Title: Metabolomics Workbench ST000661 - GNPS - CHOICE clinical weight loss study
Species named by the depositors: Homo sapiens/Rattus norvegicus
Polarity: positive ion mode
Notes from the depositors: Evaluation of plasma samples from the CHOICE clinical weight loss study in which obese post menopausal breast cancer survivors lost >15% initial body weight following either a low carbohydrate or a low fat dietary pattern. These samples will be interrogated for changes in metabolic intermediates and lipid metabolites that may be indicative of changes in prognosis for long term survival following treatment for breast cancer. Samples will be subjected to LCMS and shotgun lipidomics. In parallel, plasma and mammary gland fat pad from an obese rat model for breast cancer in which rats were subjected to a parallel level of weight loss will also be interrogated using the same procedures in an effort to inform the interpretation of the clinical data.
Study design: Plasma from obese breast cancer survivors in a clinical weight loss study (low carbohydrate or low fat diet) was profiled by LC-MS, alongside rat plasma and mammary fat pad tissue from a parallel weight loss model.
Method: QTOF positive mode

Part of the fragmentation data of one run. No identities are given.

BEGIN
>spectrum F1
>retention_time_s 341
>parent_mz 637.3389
# Peak m/z|Relative
637.3412|100.0
581.2654|18.4
619.0051|15.8
297.1305|15.3
431.1698|13.2
353.2008|13.1
229.0956|9.6
443.2407|8.0
367.2122|7.3
323.1772|4.6
END

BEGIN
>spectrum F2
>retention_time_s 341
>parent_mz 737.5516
# Peak m/z|Relative
737.5566|100.0
678.4775|21.9
554.4888|11.4
575.5403|6.1
554.5607|3.2
146.9875|2.5
184.0748|1.4
END

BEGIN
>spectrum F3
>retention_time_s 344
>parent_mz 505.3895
# Peak m/z|Relative
505.3897|100.0
167.0701|44.4
445.3680|32.6
487.3863|30.3
427.3659|25.0
209.0803|20.5
487.3668|19.0
445.3843|12.5
151.0751|11.2
403.3606|10.2
END

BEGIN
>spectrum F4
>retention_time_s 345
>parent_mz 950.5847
# Peak m/z|Relative
756.5553|100.0
950.5834|32.6
184.0730|18.2
830.5690|5.0
END

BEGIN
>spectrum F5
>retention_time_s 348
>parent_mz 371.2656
# Peak m/z|Relative
371.2646|100.0
195.0354|91.7
116.9696|38.7
310.9963|28.0
162.9472|25.7
329.0085|23.9
264.2666|23.1
362.2574|21.4
355.0686|16.1
268.9477|10.0
END

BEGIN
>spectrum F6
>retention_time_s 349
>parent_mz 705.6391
# Peak m/z|Relative
184.0738|100.0
185.0765|41.8
186.0776|19.8
687.5698|5.6
703.3440|3.5
125.0007|3.5
END

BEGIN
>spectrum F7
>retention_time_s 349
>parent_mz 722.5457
# Peak m/z|Relative
722.5497|100.0
693.0109|11.2
520.5136|10.9
502.4989|8.8
682.4454|5.7
638.4184|1.7
418.2135|1.7
656.4272|1.4
280.2627|1.2
652.4420|1.0
END

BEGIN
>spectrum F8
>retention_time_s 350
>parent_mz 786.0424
# Peak m/z|Relative
786.0473|100.0
184.0741|25.8
526.3165|9.6
444.2222|8.8
682.4376|5.5
502.3187|4.7
433.2592|4.3
185.0754|3.9
526.3410|3.6
647.5056|2.7
END

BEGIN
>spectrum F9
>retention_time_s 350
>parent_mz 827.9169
# Peak m/z|Relative
809.5912|100.0
184.0743|40.5
769.5608|17.1
185.0778|5.4
END

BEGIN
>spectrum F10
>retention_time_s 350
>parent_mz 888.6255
# Peak m/z|Relative
628.5404|100.0
830.5712|39.4
627.5361|14.1
341.3056|7.0
342.3094|5.8
184.0742|4.7
END

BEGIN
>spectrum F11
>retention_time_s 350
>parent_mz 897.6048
# Peak m/z|Relative
703.5753|100.0
184.0736|22.9
897.6093|16.2
END

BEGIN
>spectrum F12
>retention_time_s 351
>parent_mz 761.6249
# Peak m/z|Relative
703.5777|100.0
184.0730|34.1
END
